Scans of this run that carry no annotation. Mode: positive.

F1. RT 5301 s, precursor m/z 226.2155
180.179: 100
208.253: 88
209.226: 61
100.138: 54
166.157: 53
140.135: 41
58.046: 27
167.187: 24
72.064: 22
185.043: 16

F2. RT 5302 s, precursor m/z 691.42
413.231: 100
301.136: 28
674.647: 6
672.898: 4
673.639: 3
663.854: 3
648.643: 2
606.179: 2
627.912: 2
631.506: 2

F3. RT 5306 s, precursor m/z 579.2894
301.149: 100
562.642: 9
571.165: 2
518.541: 1
296.281: 1
521.334: 1
561.513: 1

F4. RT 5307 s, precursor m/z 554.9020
538.068: 100
537.433: 21
536.581: 19
470.405: 18
469.490: 4
528.074: 4
495.361: 4
517.475: 3
298.215: 3
494.406: 3

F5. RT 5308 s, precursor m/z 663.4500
495.263: 100
551.326: 75
607.388: 21
439.202: 13
663.450: 2

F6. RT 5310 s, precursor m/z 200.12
183.063: 100
154.061: 54
182.184: 51
114.130: 39
140.052: 36
103.110: 30
159.129: 26
165.063: 21
166.211: 10
101.028: 10

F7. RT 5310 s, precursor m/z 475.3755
149.023: 100
167.995: 19
309.243: 15
349.879: 12
341.848: 12
420.273: 12
300.910: 12
337.813: 11
406.916: 10
218.189: 10

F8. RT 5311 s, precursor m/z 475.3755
289.089: 100
419.284: 90
307.280: 67
317.204: 66
141.128: 61
459.433: 52
155.146: 47
303.273: 46
457.321: 41
444.160: 37

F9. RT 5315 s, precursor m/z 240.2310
223.208: 100
181.135: 91
182.066: 71
180.152: 45
169.216: 31
141.126: 23
208.246: 16
207.126: 14
164.188: 11
179.090: 8

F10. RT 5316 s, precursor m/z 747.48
469.347: 100
301.084: 18
606.523: 5
184.121: 4
729.389: 3
730.535: 3
687.567: 2
705.578: 2
704.572: 2
163.834: 1

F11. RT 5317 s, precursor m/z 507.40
191.105: 100
225.004: 93
177.174: 75
305.012: 73
499.132: 69
351.888: 66
453.695: 65
449.999: 64
110.922: 63
243.009: 62

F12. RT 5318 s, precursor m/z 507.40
490.512: 100
489.484: 85
422.458: 37
447.465: 33
477.386: 28
395.164: 24
404.022: 22
225.155: 18
449.291: 18
499.567: 17

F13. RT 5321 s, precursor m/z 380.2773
362.307: 100
320.369: 84
348.337: 35
363.167: 31
321.244: 26
270.955: 23
324.294: 20
208.948: 14
294.875: 12
372.056: 12

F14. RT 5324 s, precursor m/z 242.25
184.197: 100
181.963: 53
196.195: 37
183.065: 30
143.172: 20
225.104: 15
200.003: 8
214.105: 4
166.101: 4
156.175: 4

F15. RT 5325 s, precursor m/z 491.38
473.352: 100
474.383: 32
434.453: 30
482.977: 28
431.377: 20
321.304: 18
433.284: 16
356.846: 15
239.253: 15
167.827: 15

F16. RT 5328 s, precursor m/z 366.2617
197.058: 100
321.296: 40
359.833: 24
177.086: 22
223.152: 21
229.147: 20

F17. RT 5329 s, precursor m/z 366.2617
349.338: 100
308.945: 77
322.363: 41
348.229: 35
350.197: 23
307.254: 20
306.219: 19
281.126: 14
321.364: 13
198.243: 11

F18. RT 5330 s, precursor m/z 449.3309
291.155: 100
141.072: 95
290.131: 73
142.156: 67
289.257: 46
309.242: 32
86.114: 20
308.244: 20
143.177: 17
431.308: 11

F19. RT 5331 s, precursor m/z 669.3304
652.198: 100
295.239: 67
340.036: 20
277.312: 13
552.768: 12
283.268: 7
436.144: 6
650.994: 5
611.195: 5
311.382: 4

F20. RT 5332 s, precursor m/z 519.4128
501.534: 100
461.237: 77
503.593: 60
502.614: 50
483.367: 39
441.405: 37
511.115: 30
459.117: 29
379.382: 27
492.583: 24

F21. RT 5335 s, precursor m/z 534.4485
474.871: 100
415.858: 30
475.860: 14
347.920: 13
489.730: 12
190.042: 10
185.823: 10
142.819: 10
103.075: 9
94.887: 9

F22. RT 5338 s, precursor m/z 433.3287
289.093: 100
275.092: 95
293.271: 34
307.311: 32
149.034: 20
415.379: 9
321.124: 6
322.979: 6
416.295: 5
303.249: 3

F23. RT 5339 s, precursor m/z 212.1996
194.084: 100
152.102: 55
58.011: 39
155.198: 30
140.167: 12
151.184: 11
150.111: 9
111.132: 8
168.117: 7
184.185: 7

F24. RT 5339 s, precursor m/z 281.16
150.026: 100
151.027: 91
149.022: 75
124.846: 10
156.198: 10
247.094: 10
183.898: 10

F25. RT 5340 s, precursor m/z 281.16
207.053: 100
206.079: 45
205.089: 22
150.048: 17
263.267: 16
151.122: 9
149.078: 8
264.298: 5
223.076: 3
221.248: 2

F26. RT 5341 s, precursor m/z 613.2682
596.229: 100
595.592: 30
340.100: 21
357.026: 10
358.122: 9
594.620: 6
555.606: 6
554.828: 5
356.098: 5
222.205: 5

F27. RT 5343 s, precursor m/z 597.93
581.569: 100
579.608: 65
537.992: 62
580.647: 57
337.181: 30
240.250: 22
540.572: 22
477.307: 22
469.385: 21
523.315: 20

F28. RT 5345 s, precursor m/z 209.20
149.025: 100
191.084: 81
166.991: 50
139.169: 8
189.777: 2
167.836: 1

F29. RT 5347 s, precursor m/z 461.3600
289.096: 100
303.098: 78
155.148: 55
307.178: 39
99.133: 38
85.121: 38
321.274: 27
149.011: 11
113.154: 7
443.335: 6

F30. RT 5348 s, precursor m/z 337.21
320.350: 100
301.351: 90
278.231: 77
201.991: 77
226.942: 70
253.030: 68
177.159: 64
133.999: 61
256.314: 53
197.163: 48

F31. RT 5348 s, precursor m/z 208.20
100.111: 100
182.189: 57

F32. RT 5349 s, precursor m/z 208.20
191.062: 100
167.042: 71
180.197: 33
149.126: 31
165.941: 12
150.022: 9
148.010: 9
193.180: 9
161.201: 5
191.778: 4

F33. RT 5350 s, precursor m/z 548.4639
531.436: 100
530.553: 62
532.288: 51
489.354: 48
408.503: 38
507.044: 37
490.330: 36
501.856: 34
409.181: 33
475.521: 30

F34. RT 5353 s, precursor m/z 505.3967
487.422: 100
444.976: 99
496.706: 95
488.357: 60
497.491: 50
478.782: 42
445.828: 38
491.031: 34
147.004: 32
435.355: 25

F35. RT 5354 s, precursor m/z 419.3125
360.837: 100
149.022: 11
335.830: 3
406.914: 2
198.815: 2
256.781: 2
159.087: 1

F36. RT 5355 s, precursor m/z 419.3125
275.077: 100
127.120: 91
289.051: 43
293.217: 37
149.018: 27
261.258: 25
85.108: 24
401.417: 21
70.965: 16
279.197: 16

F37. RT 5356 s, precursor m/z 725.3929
351.344: 100
608.716: 84
666.521: 59
708.400: 51
707.635: 38
364.314: 31
627.676: 30
340.020: 28
717.142: 21
667.557: 16

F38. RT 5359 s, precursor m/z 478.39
419.850: 100
360.838: 30
304.903: 21
322.913: 18
167.993: 10
418.852: 5
102.127: 4
263.906: 3
272.256: 3
274.089: 2

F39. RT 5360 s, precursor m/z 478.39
460.392: 100
461.463: 98
436.536: 36
433.309: 33
418.507: 28
421.200: 27
469.391: 26
462.450: 25
319.210: 24
434.378: 24

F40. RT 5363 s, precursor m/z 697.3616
323.281: 100
680.419: 81
340.049: 25
580.754: 24
679.447: 17
305.268: 12
678.350: 8
625.022: 7
638.560: 7
639.446: 5

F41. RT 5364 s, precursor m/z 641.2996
624.285: 100
267.278: 52
339.994: 28
623.519: 23
581.520: 6
137.112: 4
557.014: 4
612.580: 4
585.434: 3
541.436: 3

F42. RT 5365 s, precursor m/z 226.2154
208.212: 100
166.052: 64
169.112: 45
209.207: 42
100.129: 35
141.146: 31
140.154: 23
167.201: 23
194.185: 19
193.145: 19

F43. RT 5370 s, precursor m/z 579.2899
301.141: 100
562.721: 9
571.425: 2
561.546: 1
560.530: 1

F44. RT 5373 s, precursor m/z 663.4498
607.439: 100
551.398: 13
646.842: 6
608.309: 1

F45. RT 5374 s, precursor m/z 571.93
563.291: 100
554.385: 49
431.086: 48
555.297: 33
553.606: 29
371.167: 15
513.273: 14
355.223: 14
411.305: 13
350.426: 13

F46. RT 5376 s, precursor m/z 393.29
376.366: 100
281.161: 89
149.134: 62
375.307: 55
150.144: 47
280.184: 46
151.089: 38
168.110: 14
169.077: 13
123.149: 12

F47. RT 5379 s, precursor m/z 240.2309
181.136: 100
181.994: 96
100.127: 68
180.137: 57
222.180: 53
223.171: 52
194.184: 34
141.179: 29
208.184: 28
155.015: 19

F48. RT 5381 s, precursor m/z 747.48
469.306: 100
301.212: 22
606.593: 5
730.529: 3
704.508: 2
648.583: 2
649.559: 2
659.375: 2
184.089: 2

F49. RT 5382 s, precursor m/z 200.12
183.131: 100
140.093: 47
115.080: 26
159.136: 25
158.090: 20
101.020: 17
141.054: 16
103.010: 13
128.099: 11
143.043: 9

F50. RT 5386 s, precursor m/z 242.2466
184.162: 100
143.189: 55
181.997: 53
183.073: 22
225.203: 21
196.161: 20
200.018: 9
130.112: 8
86.096: 4
164.081: 4

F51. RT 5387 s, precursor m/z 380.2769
362.350: 100
363.265: 59
321.352: 29
108.016: 16
344.208: 16
346.203: 15
293.338: 13
268.307: 13
309.170: 13
223.169: 12

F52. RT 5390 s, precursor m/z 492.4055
447.485: 100
483.955: 88
474.404: 83
432.313: 61
475.518: 43
419.395: 29
456.348: 29
484.707: 28
407.365: 25
270.260: 24

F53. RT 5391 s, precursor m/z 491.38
473.428: 100
435.245: 93
474.458: 74
431.436: 61
270.312: 53
253.166: 51
482.932: 50
449.322: 37
393.848: 35
433.320: 32

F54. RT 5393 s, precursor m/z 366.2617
197.059: 100
321.296: 31
366.258: 29
146.966: 25
322.311: 25
161.010: 23
161.832: 21

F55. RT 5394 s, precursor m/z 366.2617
349.271: 100
348.388: 59
350.239: 43
340.128: 30
291.102: 28
296.975: 28
309.067: 28
167.165: 26
330.325: 22
307.137: 21

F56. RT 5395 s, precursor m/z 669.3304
652.351: 100
295.286: 63
651.592: 33
339.975: 27
552.733: 14
311.358: 10
277.121: 6
609.550: 6
649.994: 5
312.930: 4

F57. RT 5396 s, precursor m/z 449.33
291.252: 100
290.190: 91
142.142: 81
85.090: 44
309.278: 32
289.343: 31
308.345: 25
431.469: 16
307.238: 12
371.156: 6

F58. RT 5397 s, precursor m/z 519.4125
501.525: 100
502.390: 75
459.300: 63
483.315: 53
461.319: 51
462.336: 35
390.127: 32
503.530: 31
460.171: 29
302.157: 23

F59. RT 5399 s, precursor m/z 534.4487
474.869: 100
415.860: 52
475.869: 31
288.908: 18
347.920: 17
330.795: 13
322.914: 12
449.876: 12
527.278: 11
314.152: 11

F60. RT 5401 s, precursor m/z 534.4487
517.400: 100
473.888: 47
475.002: 35
476.202: 29
516.305: 26
499.154: 23
463.446: 22
449.437: 21
477.206: 20
447.112: 20

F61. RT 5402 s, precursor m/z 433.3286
289.060: 100
275.101: 98
141.096: 69
127.077: 65
85.100: 45
293.208: 35
148.985: 27
307.154: 25
320.953: 11
415.505: 9

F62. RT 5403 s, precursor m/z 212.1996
194.204: 100
166.213: 84
123.166: 46
195.166: 38
153.193: 33
126.126: 19
150.190: 17
140.142: 16
137.010: 13
138.176: 13

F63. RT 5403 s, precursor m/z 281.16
150.026: 100
151.028: 84
149.023: 73
281.164: 18
215.866: 14
248.885: 12
131.077: 12
206.781: 11

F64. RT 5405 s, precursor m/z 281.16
207.068: 100
206.097: 45
205.070: 25
151.040: 16
150.046: 12
149.074: 12
263.184: 10
264.248: 7
235.192: 1
240.193: 1

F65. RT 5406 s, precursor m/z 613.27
596.336: 100
239.193: 46
595.306: 36
339.976: 19
358.102: 16
357.096: 13
356.180: 10
580.047: 7
221.829: 5
407.250: 5

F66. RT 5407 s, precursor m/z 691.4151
413.237: 100
301.150: 23
673.572: 6
548.923: 5
606.176: 4
674.324: 3
414.289: 3
655.410: 2
631.739: 2
591.632: 2

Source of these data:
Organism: Homo sapiens
Instrument: LTQ Orbitrap Velos
Treatment: mock infection
Method: lipidomics, positive mode, HSS T3 column, LTQ Orbitrap Velos
Time: 0 h
Extract: MPLEx chloroform phase (lipids)
Material: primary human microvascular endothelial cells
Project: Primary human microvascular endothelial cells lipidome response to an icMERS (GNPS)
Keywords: omics, lipidomics, MERS-CoV
Repository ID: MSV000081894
